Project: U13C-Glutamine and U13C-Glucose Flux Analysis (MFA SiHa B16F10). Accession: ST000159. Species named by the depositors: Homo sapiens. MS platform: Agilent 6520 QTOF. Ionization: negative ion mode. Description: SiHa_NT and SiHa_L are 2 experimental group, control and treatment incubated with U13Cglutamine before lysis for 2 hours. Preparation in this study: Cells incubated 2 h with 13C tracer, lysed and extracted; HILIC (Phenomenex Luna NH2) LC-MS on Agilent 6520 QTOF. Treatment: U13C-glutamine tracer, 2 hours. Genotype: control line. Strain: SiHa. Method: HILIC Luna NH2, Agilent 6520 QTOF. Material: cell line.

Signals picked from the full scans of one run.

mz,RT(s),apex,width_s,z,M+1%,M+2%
516.818,1522,1.8e3,13,-,-,-
134.972,1522,1.1e3,32,-,-,-
839.744,1523,1.3e3,177,-,-,-
350.913,1523,1.3e3,21,-,-,-
176.973,1523,1.1e3,8,-,-,-
285.045,1524,1.7e3,14,-,-,-
550.765,1524,1.6e3,10,-,-,-
332.880,1525,1.5e3,8,-,-,-
561.809,1525,1.3e3,14,-,-,-
94.981,1525,1.1e3,85,-,-,-
733.774,1525,1.0e3,7,-,-,-
116.929,1526,1.5e3,148,-,-,-
698.757,1526,1.2e3,17,-,-,-
177.041,1526,1.2e3,18,-,-,-
674.783,1526,1.1e3,17,-,-,-
478.838,1527,2.2e3,229,-,-,-
551.816,1527,1.7e3,25,-,-,-
350.907,1527,1.1e3,11,-,-,-
865.737,1527,1.0e3,157,-,-,-
596.809,1528,3.0e3,8,-,-,-
612.785,1529,3.3e3,204,-,-,-
551.809,1529,1.6e3,20,-,-,-
614.783,1529,1.4e3,67,-,-,-
381.903,1530,1.0e3,28,-,-,-
276.927,1531,1.3e3,24,-,-,-
312.986,1532,1.7e3,12,1,35,-
195.912,1532,1.2e3,11,-,-,-
177.038,1534,1.6e3,12,-,-,-
392.854,1535,1.3e3,16,-,-,-
595.799,1536,2.1e3,7,-,-,-
195.906,1537,1.4e3,24,-,-,-
254.956,1538,1.6e3,30,-,-,-
516.818,1538,1.6e3,11,-,-,-
176.979,1538,1.1e3,5,-,-,-
168.963,1539,1.4e3,114,-,-,-
195.032,1539,1.2e3,22,-,-,-
840.742,1539,1.1e3,82,1,37,-
654.747,1541,1.1e3,9,-,-,-
408.831,1542,1.5e3,12,-,-,-
168.965,1542,1.3e3,17,-,-,-
146.029,1543,1.0e3,49,-,-,-
175.958,1545,1.3e3,6,-,-,-
674.789,1545,1.2e3,65,-,-,-
615.776,1546,1.1e3,11,-,-,-
804.766,1546,1.1e3,86,-,-,-
452.823,1547,1.4e3,94,-,-,-
381.905,1547,1.3e3,91,-,-,-
611.788,1547,1.1e3,71,-,-,-
417.869,1547,1.1e3,33,-,-,-
350.860,1548,1.6e3,53,-,-,-
286.915,1548,1.3e3,5,-,-,-
561.814,1548,1.1e3,16,-,-,-
717.760,1548,1.1e3,92,-,-,-
690.762,1549,1.1e3,170,-,-,-
176.978,1549,1.0e3,23,-,-,-
174.060,1551,1.6e3,13,-,-,-
576.821,1551,1.2e3,77,-,-,-
595.794,1552,2.4e3,27,-,-,-
176.928,1552,2.1e3,21,-,-,-
379.908,1552,2.0e3,67,-,-,-
358.879,1552,1.9e3,225,1,29,-
408.825,1553,1.3e3,25,-,-,-
559.808,1554,1.3e3,80,-,-,-
177.038,1554,1.2e3,9,-,-,-
175.955,1554,1.2e3,7,-,-,-
362.892,1556,1.0e3,11,-,-,-
373.867,1557,1.0e3,14,-,-,-
392.848,1558,1.4e3,27,-,-,-
208.934,1558,1.1e3,38,-,-,-
348.857,1560,1.5e3,47,-,-,-
216.918,1561,1.0e3,7,-,-,-
735.769,1563,1.6e3,235,-,-,-
701.798,1564,1.3e3,57,-,-,-
708.775,1566,1.5e3,83,-,-,-
593.778,1566,1.4e3,95,-,-,-
177.040,1566,1.3e3,12,-,-,-
176.929,1567,2.1e3,9,-,-,-
838.744,1567,1.8e3,187,-,-,-
195.032,1567,1.2e3,36,-,-,-
639.783,1568,2.6e3,251,-,-,-
595.792,1568,2.5e3,49,-,-,-
459.829,1568,1.6e3,141,-,-,-
598.826,1569,1.3e3,10,-,-,-
308.076,1570,1.1e3,54,-,-,-
313.899,1570,1.0e3,45,-,-,-
374.852,1572,2.2e3,29,-,-,-
786.759,1572,1.2e3,224,-,-,-
265.003,1572,1.2e3,18,-,-,-
880.015,1573,1.3e3,11,-,-,-
537.806,1574,2.3e3,253,-,-,-
348.862,1574,1.3e3,23,-,-,-
381.909,1574,1.1e3,14,-,-,-
942.717,1574,1.0e3,92,-,-,-
516.812,1575,1.8e3,47,-,-,-
502.837,1576,2.5e3,281,1,33,-
314.883,1576,2.2e3,26,-,-,-
658.791,1576,2.2e3,254,-,-,-
699.794,1576,1.6e3,92,-,-,-
373.862,1576,1.1e3,19,-,-,-
307.080,1577,1.5e3,21,-,-,-
285.095,1577,1.2e3,51,-,-,-
270.932,1577,1.1e3,5,-,-,-
332.879,1578,1.8e3,11,-,-,-
561.812,1578,1.2e3,20,-,-,-
399.863,1579,3.6e3,292,-,-,-
392.851,1579,1.3e3,62,-,-,-
345.010,1579,1.1e3,7,-,-,-
235.923,1579,1.0e3,16,-,-,-
716.760,1580,1.8e3,222,-,-,-
434.971,1580,1.5e3,54,-,-,-
195.911,1580,1.4e3,9,-,-,-
698.759,1580,1.3e3,74,-,-,-
330.896,1581,1.4e3,22,-,-,-
134.972,1581,1.2e3,45,-,-,-
255.233,1581,1.1e3,58,-,-,-
576.819,1581,1.0e3,27,-,-,-
254.906,1582,2.9e3,222,-,-,-
276.928,1582,1.7e3,60,-,-,-
317.891,1583,1.8e3,207,-,-,-
672.749,1584,1.6e3,13,-,-,-
837.746,1584,1.1e3,79,-,-,-
762.764,1585,1.4e3,238,-,-,-
736.769,1585,1.2e3,205,-,-,-
726.788,1586,1.4e3,119,-,-,-
332.882,1587,1.9e3,41,-,-,-
812.748,1587,1.4e3,149,-,-,-
176.929,1588,1.9e3,16,-,-,-
699.791,1588,1.4e3,24,-,-,-
176.894,1588,1.4e3,9,-,-,-
596.813,1589,3.5e3,84,1,46,-
554.816,1589,2.4e3,225,-,-,-
630.792,1590,2.0e3,138,-,-,-
613.785,1590,1.8e3,146,-,-,-
560.806,1591,2.7e3,274,1,48,-
340.894,1591,1.5e3,62,-,-,-
350.858,1591,1.3e3,21,-,-,-
521.844,1591,1.3e3,41,-,-,-
254.954,1591,1.2e3,9,-,-,-
544.849,1591,1.1e3,9,-,-,-
655.793,1592,2.5e3,259,-,-,-
659.788,1592,1.1e3,44,-,-,-
216.914,1592,1.0e3,20,-,-,-
734.769,1593,2.5e3,151,-,-,-
621.824,1593,1.5e3,74,-,-,-
330.900,1593,1.3e3,24,-,-,-
348.859,1593,1.3e3,43,-,-,-
307.081,1593,1.2e3,7,-,-,-
373.864,1593,1.2e3,30,-,-,-
314.879,1594,2.3e3,22,-,-,-
320.884,1594,1.6e3,23,-,-,-
235.923,1594,1.3e3,16,-,-,-
551.814,1595,1.9e3,13,-,-,-
176.925,1595,1.8e3,13,-,-,-
672.753,1595,1.6e3,198,-,-,-
614.784,1595,1.4e3,32,-,-,-
120.037,1596,1.8e3,27,-,-,-
691.978,1596,1.7e3,5,-,-,-
255.231,1596,1.1e3,12,-,-,-
374.853,1597,2.0e3,39,-,-,-
593.779,1598,1.3e3,48,-,-,-
561.815,1598,1.2e3,20,-,-,-
452.818,1599,1.2e3,22,-,-,-
362.897,1599,1.2e3,138,-,-,-
417.870,1599,1.2e3,56,-,-,-
254.958,1599,1.1e3,15,-,-,-
551.807,1600,1.7e3,15,-,-,-
264.006,1600,1.3e3,17,-,-,-
355.850,1600,1.0e3,11,-,-,-
285.091,1601,1.3e3,10,-,-,-
632.789,1601,1.0e3,50,-,-,-
1001.919,1602,2.6e3,7,-,-,-
999.920,1602,2.5e3,11,-,-,-
478.836,1602,2.0e3,40,1,24,-
285.096,1602,1.5e3,20,-,-,-
275.881,1603,2.5e3,89,-,-,-
550.768,1604,2.2e3,195,-,-,-
276.880,1604,2.1e3,103,-,-,-
683.790,1604,1.2e3,7,-,-,-
736.762,1604,1.0e3,9,-,-,-
432.832,1605,2.4e3,159,-,-,-
491.802,1605,1.9e3,105,-,-,-
319.887,1605,1.8e3,80,-,-,-
416.270,1605,1.6e3,9,-,-,-
276.927,1605,1.3e3,10,-,-,-
508.810,1605,1.1e3,54,-,-,-
295.890,1607,1.9e3,148,-,-,-
356.994,1607,1.7e3,177,-,-,-
175.957,1607,1.3e3,87,-,-,-
514.946,1607,1.1e3,165,-,-,-
288.911,1607,1.0e3,23,-,-,-
613.789,1609,1.5e3,7,-,-,-
628.744,1609,1.1e3,133,-,-,-
137.936,1610,3.5e3,288,-,-,-
314.880,1610,1.7e3,14,-,-,-
192.069,1610,1.4e3,52,-,-,-
270.931,1610,1.1e3,16,-,-,-
195.031,1611,1.4e3,33,-,-,-
390.962,1612,1.2e3,39,-,-,-
519.318,1613,1.2e3,8,-,-,-
489.291,1613,1.1e3,19,-,-,-
176.929,1614,1.8e3,7,-,-,-
304.168,1614,9.9e2,19,-,-,-
431.834,1615,2.6e3,214,-,-,-
402.200,1616,1.1e3,11,-,-,-
502.302,1616,1.0e3,11,-,-,-
581.351,1616,1.0e3,9,-,-,-
312.986,1617,3.3e3,83,-,-,-
617.353,1617,1.4e3,9,-,-,-
235.112,1617,1.1e3,17,-,-,-
285.047,1618,2.8e3,55,-,-,-
270.883,1618,2.5e3,14,-,-,-
608.352,1618,1.1e3,17,-,-,-
217.103,1618,1.1e3,15,-,-,-
177.039,1620,1.6e3,72,-,-,-
150.937,1620,1.2e3,66,-,-,-
685.361,1620,1.0e3,8,1,68,92
268.156,1621,1.5e3,22,-,-,-
390.965,1622,1.3e3,54,-,-,-
659.360,1622,1.2e3,44,-,-,-
393.155,1623,1.0e3,25,-,-,-
699.392,1624,2.0e3,8,-,-,-
609.353,1624,1.3e3,42,-,-,-
511.299,1624,1.0e3,19,-,-,-
174.058,1625,2.6e3,38,-,-,-
432.263,1625,2.4e3,98,-,-,-
330.996,1625,2.3e3,66,-,-,-
819.418,1625,1.1e3,18,-,-,-
592.328,1625,1.0e3,28,-,-,-
643.365,1626,1.9e3,32,-,-,-
390.251,1626,1.8e3,43,-,-,-
581.363,1626,1.4e3,54,-,-,-
448.268,1626,1.4e3,102,-,-,-
463.280,1626,1.3e3,32,-,-,-
509.310,1626,1.2e3,30,-,-,-
685.371,1626,1.2e3,26,-,-,-
476.297,1626,1.2e3,18,-,-,-
416.268,1627,3.2e3,69,-,-,-
293.176,1627,2.2e3,34,-,-,-
607.381,1627,2.2e3,52,-,-,-
345.010,1627,2.1e3,12,-,-,-
699.387,1627,2.0e3,44,-,-,-
617.347,1627,1.5e3,18,-,-,-
489.289,1627,1.3e3,5,-,-,-
626.337,1627,1.2e3,26,-,-,-
445.281,1627,1.1e3,7,-,-,-
875.453,1627,1.1e3,20,-,-,-
655.356,1627,1.0e3,10,-,-,-
253.021,1628,3.0e3,151,-,-,-
473.289,1628,1.7e3,86,-,-,-
701.381,1628,1.4e3,36,-,-,-
673.366,1628,1.3e3,31,-,-,-
446.275,1628,1.1e3,24,-,-,-
474.294,1628,1.1e3,10,-,-,-
236.178,1629,3.1e3,9,-,-,-
519.328,1629,1.4e3,44,-,-,-
434.288,1629,1.3e3,65,-,-,-
591.333,1629,1.3e3,13,-,-,-
715.380,1629,1.2e3,28,-,-,-
217.101,1629,1.1e3,42,-,-,-
644.362,1629,1.1e3,29,-,-,-
313.238,1629,1.0e3,10,-,-,-
293.045,1629,1.0e3,25,-,-,-
291.057,1630,2.8e3,19,-,-,-
475.303,1630,2.1e3,55,-,-,-
459.304,1630,2.0e3,18,-,-,-
465.281,1630,1.2e3,7,-,-,-
460.299,1630,1.2e3,24,-,-,-
500.657,1630,1.1e3,19,-,-,-
318.147,1630,1.1e3,16,-,-,-
391.242,1630,1.0e3,10,-,-,-
315.254,1631,1.5e3,22,-,-,-
617.356,1631,1.4e3,36,-,-,-
255.231,1631,1.2e3,12,-,-,-
236.176,1632,3.0e3,10,-,-,-
349.025,1632,2.7e3,20,1,25,-
349.075,1632,2.5e3,19,-,-,-
208.070,1632,2.0e3,50,-,-,-
199.171,1632,1.7e3,18,-,-,-
491.298,1632,1.2e3,39,-,-,-
361.191,1633,1.4e3,41,-,-,-
380.974,1633,1.4e3,14,-,-,-
476.303,1633,1.2e3,56,-,-,-
444.972,1633,1.1e3,27,-,-,-
495.296,1633,1.0e3,42,-,-,-
461.291,1634,2.7e3,72,-,-,-
447.275,1634,2.6e3,81,-,-,-
404.232,1634,1.7e3,90,-,-,-
673.371,1634,1.4e3,26,-,-,-
423.272,1634,1.2e3,46,-,-,-
700.383,1634,1.1e3,37,-,-,-
717.392,1634,1.1e3,4,-,-,-
459.309,1635,2.3e3,46,-,-,-
427.002,1635,1.8e3,21,-,-,-
418.249,1635,1.3e3,42,-,-,-
501.666,1635,1.3e3,9,-,-,-
195.024,1635,1.2e3,8,-,-,-
314.878,1635,1.2e3,6,-,-,-
277.122,1635,1.1e3,33,-,-,-
477.288,1635,1.1e3,17,-,-,-
408.990,1636,1.9e3,23,-,-,-
515.183,1636,1.7e3,9,-,-,-
645.358,1636,1.5e3,20,1,60,-
735.372,1636,1.3e3,23,-,-,-
269.216,1636,1.2e3,5,-,-,-
737.373,1636,1.1e3,14,-,-,-
525.665,1636,1.0e3,19,-,-,-
791.409,1636,1.0e3,23,-,-,-
494.968,1637,1.5e3,22,-,-,-
449.289,1638,3.2e3,60,-,-,-
489.289,1638,1.3e3,31,-,-,-
430.974,1638,1.3e3,30,-,-,-
120.036,1638,1.2e3,32,-,-,-
192.070,1639,2.1e3,162,-,-,-
261.128,1639,1.3e3,78,-,-,-
544.967,1639,1.0e3,12,-,-,-
323.189,1639,1.0e3,18,-,-,-
514.672,1640,2.9e3,20,2,55,-
445.289,1640,1.1e3,17,-,-,-
174.059,1641,3.0e3,126,-,-,-
325.033,1641,2.2e3,22,-,-,-
297.153,1641,2.0e3,23,-,-,-
235.112,1641,1.4e3,83,-,-,-
212.915,1641,1.1e3,18,-,-,-
515.677,1642,1.1e3,16,-,-,-
413.826,1642,1.1e3,15,-,-,-
517.091,1643,1.9e3,14,1,39,-
435.276,1643,1.4e3,54,-,-,-
241.217,1643,1.3e3,23,-,-,-
591.335,1643,1.3e3,23,-,-,-
176.930,1643,1.3e3,22,-,-,-
233.047,1644,1.4e3,7,-,-,-
268.153,1644,1.3e3,70,-,-,-
281.249,1644,1.2e3,15,-,-,-
440.117,1644,1.1e3,25,-,-,-
239.062,1644,1.0e3,18,-,-,-
295.159,1645,1.1e3,9,-,-,-
318.149,1646,1.6e3,121,-,-,-
236.174,1646,1.6e3,23,-,-,-
279.163,1646,1.6e3,13,-,-,-
347.212,1646,1.4e3,37,-,-,-
325.026,1646,1.3e3,91,-,-,-
423.038,1646,1.2e3,12,-,-,-
493.311,1646,1.0e3,40,-,-,-
192.904,1649,2.3e3,148,-,-,-
347.104,1649,1.6e3,19,-,-,-
150.936,1649,1.3e3,69,-,-,-
345.015,1649,1.3e3,6,-,-,-
377.190,1649,1.1e3,13,-,-,-
195.030,1650,1.4e3,10,-,-,-
645.351,1650,1.0e3,7,-,-,-
304.170,1651,1.4e3,81,-,-,-
194.937,1652,3.6e3,27,-,-,-
275.882,1652,1.0e3,10,-,-,-
468.154,1652,1.0e3,6,-,-,-
519.110,1653,3.3e3,30,-,-,-
1041.042,1653,1.2e3,24,-,-,-
291.096,1653,1.1e3,16,-,-,-
288.909,1654,1.8e3,12,-,-,-
517.097,1654,1.4e3,10,-,-,-
177.040,1655,1.8e3,21,-,-,-
604.069,1657,1.2e3,28,-,-,-
521.108,1658,1.7e3,27,-,-,-
361.188,1658,1.6e3,50,-,-,-
272.882,1658,1.5e3,57,-,-,-
208.071,1659,2.1e3,30,-,-,-
347.098,1659,1.2e3,7,-,-,-
390.245,1659,1.0e3,10,-,-,-
603.066,1661,1.9e3,32,-,-,-
284.266,1661,1.3e3,7,-,-,-
233.041,1661,1.2e3,8,-,-,-
520.113,1662,1.3e3,34,-,-,-
345.011,1663,1.1e3,15,-,-,-
446.271,1663,1.0e3,18,-,-,-
194.937,1664,3.6e3,22,-,-,-
545.099,1664,2.8e3,28,1,33,-
436.970,1664,1.7e3,24,-,-,-
285.048,1665,2.2e3,33,-,-,-
360.120,1666,2.1e3,22,-,-,-
311.112,1666,1.9e3,26,-,-,-
120.036,1666,1.8e3,8,-,-,-
361.117,1666,1.1e3,20,-,-,-
380.907,1666,9.9e2,17,-,-,-
463.277,1667,1.3e3,18,-,-,-
176.927,1667,1.2e3,10,-,-,-
569.099,1667,1.1e3,24,-,-,-
468.162,1668,2.4e3,21,-,-,-
427.139,1668,2.0e3,21,-,-,-
475.299,1668,1.7e3,27,-,-,-
177.037,1668,1.3e3,8,-,-,-
607.384,1668,1.3e3,7,-,-,-
958.520,1669,1.5e3,20,2,108,-
267.150,1674,1.9e3,5,-,-,-
413.824,1674,1.4e3,20,-,-,-
265.005,1674,1.4e3,32,-,-,-
330.991,1675,1.8e3,47,-,-,-
272.101,1675,1.3e3,14,-,-,-
277.123,1675,1.0e3,41,-,-,-
146.029,1676,2.1e3,68,-,-,-
1041.040,1676,1.7e3,12,-,-,-
431.835,1676,1.1e3,54,-,-,-
